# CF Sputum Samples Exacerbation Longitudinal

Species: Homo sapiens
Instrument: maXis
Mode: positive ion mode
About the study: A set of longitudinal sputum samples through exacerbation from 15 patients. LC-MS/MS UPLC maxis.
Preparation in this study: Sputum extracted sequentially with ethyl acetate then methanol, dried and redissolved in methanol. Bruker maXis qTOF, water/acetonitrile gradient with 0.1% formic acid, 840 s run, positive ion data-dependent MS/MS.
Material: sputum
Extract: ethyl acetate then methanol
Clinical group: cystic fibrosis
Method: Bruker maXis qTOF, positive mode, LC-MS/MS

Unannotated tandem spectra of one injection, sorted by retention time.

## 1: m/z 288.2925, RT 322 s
        mass  rel. int. %
    102.0925           33
    106.0873           30
    107.0932           38
    168.9281           33
    186.9223           34
    210.9265           31
    228.9054           30
    232.9428           28
    237.9362           31
    244.9241           33
    248.9414           33
    253.9543           47
    270.2829           44
    288.2931          100

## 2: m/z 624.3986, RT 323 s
        mass  rel. int. %
    129.1017           17
    376.8256           15
    402.3037           16
    426.3439           16
    483.7910           27
    484.8816           16
    496.3294           16
    521.8647           17
    540.0240           16
    554.8217           15
    558.0122           16
    558.8041           19
    621.7117           17
    622.0374          100

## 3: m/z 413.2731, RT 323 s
        mass  rel. int. %
    135.1128           54
    258.8715           43
    316.8498           83
    327.4035           47
    332.8591           69
    336.8599           65
    350.8775           52
    352.8729           63
    353.8822           48
    354.8866           52
    364.8417           55
    368.8887           63
    369.8960           45
    370.8806          100

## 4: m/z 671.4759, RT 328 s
        mass  rel. int. %
    129.1043           49
    130.1041           31
    186.1256          100
    404.2566           41
    437.2076           39
    453.3493           91
    454.3441           37
    549.4203           34
    566.4351           97
    567.4398           54
    638.7635           28
    640.8325           28
    653.4701           52
    671.4787           84

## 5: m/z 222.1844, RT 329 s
        mass  rel. int. %
    101.9491           57
    110.0086           33
    116.9330           52
    120.9543           30
    134.9421           46
    136.9469           43
    146.9730           32
    152.9547           65
    158.9683           31
    171.0350           39
    175.9447           42
    176.9845          100
    180.0656           34
    181.9158           40

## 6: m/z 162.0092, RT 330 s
        mass  rel. int. %
     88.9570           42
    102.0062           41
    104.0120           35
    104.9946           34
    116.9319           83
    119.0589           41
    122.0152           38
    124.9752           78
    133.9830           34
    134.9431           45
    135.1035           90
    142.9840          100
    148.1092           30
    151.9485           40

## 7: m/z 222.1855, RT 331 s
        mass  rel. int. %
    116.9322          100
    122.9512           37
    134.9415           58
    140.9605           88
    152.9544           42
    158.9694           82
    173.9284           38
    174.9865           43
    178.9511           43
    180.9480           44
    184.9075           42
    190.9010           34
    208.9454           37
    214.9137           38

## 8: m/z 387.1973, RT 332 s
        mass  rel. int. %
    175.0170          100
    176.0199           12
    181.0284            5
    193.0270            7
    227.0515           10
    231.0788           12
    272.9059            4
    275.0690           15
    290.8960            4
    298.9050            4
    299.8985            4
    306.8991            4
    331.1323           18
    368.8862            6

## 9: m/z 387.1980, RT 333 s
        mass  rel. int. %
    131.0651           14
    147.1142           21
    175.0169          100
    227.0443           16
    231.0817           29
    232.0885           15
    268.9160           15
    275.0642           19
    290.8976           15
    320.8931           15
    331.1312           20
    341.2564           14
    350.8748           24
    355.8692           15

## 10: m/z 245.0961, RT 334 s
        mass  rel. int. %
     98.9766           77
    107.0873           71
    114.0338           30
    134.0346           26
    135.0820          100
    137.0001           27
    138.0293           25
    159.0006           32
    169.0548           25
    178.0603           25
    212.9169           34
    222.9198           27
    231.9389           26
    239.9435           33

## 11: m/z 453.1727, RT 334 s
        mass  rel. int. %
    165.0013           48
    260.9828           46
    296.8793           47
    316.3849           54
    323.2383           48
    327.0508           44
    331.2137           44
    332.8674           45
    341.2527          100
    350.8822           44
    351.3820           44
    372.8798           45
    386.8589           45
    388.9009           51

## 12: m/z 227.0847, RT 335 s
        mass  rel. int. %
     98.9916           46
    107.0853          100
    110.9814           46
    116.9747           58
    118.9764           47
    143.9725           47
    168.9591           71
    182.9370           54
    183.9966           43
    184.9265           49
    184.9662           82
    191.0413           44
    200.1253           51
    203.0302           43

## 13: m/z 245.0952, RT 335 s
        mass  rel. int. %
    107.0844          100
    128.9299           31
    135.0808           70
    140.9888           45
    151.0421           31
    158.9931           44
    163.0695           34
    181.9211           55
    186.9009           31
    198.1370           30
    203.9158           35
    212.9237           31
    223.0328           31
    235.0709           43

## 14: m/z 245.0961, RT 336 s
        mass  rel. int. %
     98.9779           33
    105.0706           63
    107.0869           85
    110.9748           61
    119.0859           43
    124.9934           35
    128.9845           32
    135.0808          100
    136.9920           89
    140.9854           37
    156.0458           41
    167.0029           33
    169.0529           75
    227.0616           41

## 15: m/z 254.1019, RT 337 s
        mass  rel. int. %
    107.0861           83
    110.9730           40
    128.9909           29
    135.0816          100
    136.0821           54
    136.9349           28
    142.0495           31
    194.9396           35
    200.9285           30
    203.0357           30
    209.0472           38
    209.9593           59
    225.0273           29
    234.9610           35

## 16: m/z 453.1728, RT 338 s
        mass  rel. int. %
    173.0136           32
    184.0236           29
    206.0414           32
    261.0053           27
    262.9606           30
    276.0547           29
    316.0062           30
    352.8912           30
    354.1967           28
    364.8721           29
    366.8745           32
    382.9310           29
    398.8662           39
    453.1739          100

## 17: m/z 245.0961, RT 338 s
        mass  rel. int. %
     98.9748           34
    105.0300           31
    107.0848           85
    110.9752           35
    119.0868           38
    124.9914           28
    128.9847           27
    135.0809          100
    140.0332           40
    140.9837           43
    141.0361           22
    155.0013           29
    169.0556           30
    178.0567           30

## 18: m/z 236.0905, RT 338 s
        mass  rel. int. %
     99.9861           35
    107.0875           54
    110.9768           57
    128.9864           38
    135.0826          100
    136.0119           25
    140.9872           37
    159.9557           24
    182.9355           38
    191.9473           29
    195.0035           24
    195.0313           27
    218.9391           27
    233.1068           23

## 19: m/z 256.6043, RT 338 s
        mass  rel. int. %
    102.0484           26
    107.0874           92
    119.0880           38
    133.0388           25
    135.0813          100
    136.0847           30
    136.9900           25
    140.9883           32
    169.0518           50
    185.0085           54
    198.9193           33
    216.9334           34
    236.9512           34
    252.9553           34

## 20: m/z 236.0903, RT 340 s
        mass  rel. int. %
    107.0869           62
    108.0882           33
    114.0338           49
    135.0797          100
    140.9935           35
    152.9437           34
    152.9806           39
    155.9686           39
    195.9245           36
    205.9614           35
    209.0521           33
    212.9721           33
    217.0576           45
    218.9360           52

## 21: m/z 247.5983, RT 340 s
        mass  rel. int. %
     98.9744           16
    107.0867           89
    110.9760           33
    119.0846           21
    123.0397           20
    128.9865           17
    135.0813          100
    136.0846           21
    140.9887           23
    155.0001           19
    158.9954           15
    161.0163           14
    169.0538           18
    172.0620           20

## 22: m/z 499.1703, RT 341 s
        mass  rel. int. %
     98.9752           26
    129.0994           20
    140.9866           31
    143.0043           43
    235.0708           23
    251.0586           30
    259.0645           42
    277.0774           54
    278.0802           24
    295.0911           23
    337.0998           27
    437.1964          100
    438.2118           31
    453.1675           25

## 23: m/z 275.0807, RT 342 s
        mass  rel. int. %
    105.0680           37
    107.0834          100
    135.0804           47
    149.0285           39
    156.0428           40
    178.1028           37
    180.9476           55
    187.0625           37
    210.9525           46
    216.9449           50
    230.9333           58
    234.9558           49
    236.9329           37
    254.0621           53

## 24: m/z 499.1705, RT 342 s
        mass  rel. int. %
    122.1054           36
    185.0144           54
    217.0565           41
    251.0714           75
    255.0510           39
    277.0721           40
    284.9373           36
    295.1800           35
    311.9472           93
    358.8715           44
    365.0875           42
    389.1876           40
    437.1963          100
    438.2029           84

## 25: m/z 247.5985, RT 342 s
        mass  rel. int. %
     98.9760           30
    107.0865           71
    110.9759           66
    117.0702           40
    129.0398           27
    133.0457           27
    135.0815          100
    140.9901           26
    143.0022           27
    156.0512           25
    161.1383           33
    172.0633           26
    209.0452           44
    227.0633           31

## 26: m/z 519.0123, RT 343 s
        mass  rel. int. %
    184.0770          100
    269.0238           35
    349.1843           34
    415.8848           34
    420.2960           34
    424.4926           35
    438.1963           40
    438.8055           42
    441.2826           35
    451.4898           34
    460.4885           35
    474.8111           34
    498.5092           35
    509.9941           35

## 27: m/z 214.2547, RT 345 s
        mass  rel. int. %
     97.9600          100
    112.9207           53
    123.0639           48
    124.9744           58
    136.9403           52
    142.9856           63
    154.9587           54
    174.9588           55
    193.0823           59
    194.9034           51
    198.0053           54
    203.1463           56
    204.9032           56
    209.9334           60

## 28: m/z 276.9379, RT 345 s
        mass  rel. int. %
    107.0867           36
    117.9994           37
    133.0663           41
    135.0818           58
    147.0392           37
    152.9555          100
    162.9360           38
    181.0685           45
    184.0749           38
    194.9129           39
    194.9392           46
    231.9051           38
    234.9515           60
    242.9224           37

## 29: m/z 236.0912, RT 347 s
        mass  rel. int. %
    107.0862           32
    108.0924           21
    114.0359           23
    120.0251           21
    135.0833          100
    136.0840           39
    145.0179           39
    161.0575           21
    172.9324           20
    182.9345           25
    191.9418           22
    208.9685           29
    215.0450           21
    231.9294           21

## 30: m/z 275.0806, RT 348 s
        mass  rel. int. %
     98.9798           24
    107.0880           51
    124.9922           40
    134.9463           24
    135.0820           38
    136.9908           34
    140.9851           26
    152.9519           25
    155.0069           42
    169.0538          100
    186.9183           27
    212.9406           32
    233.0470           24
    236.9420           24
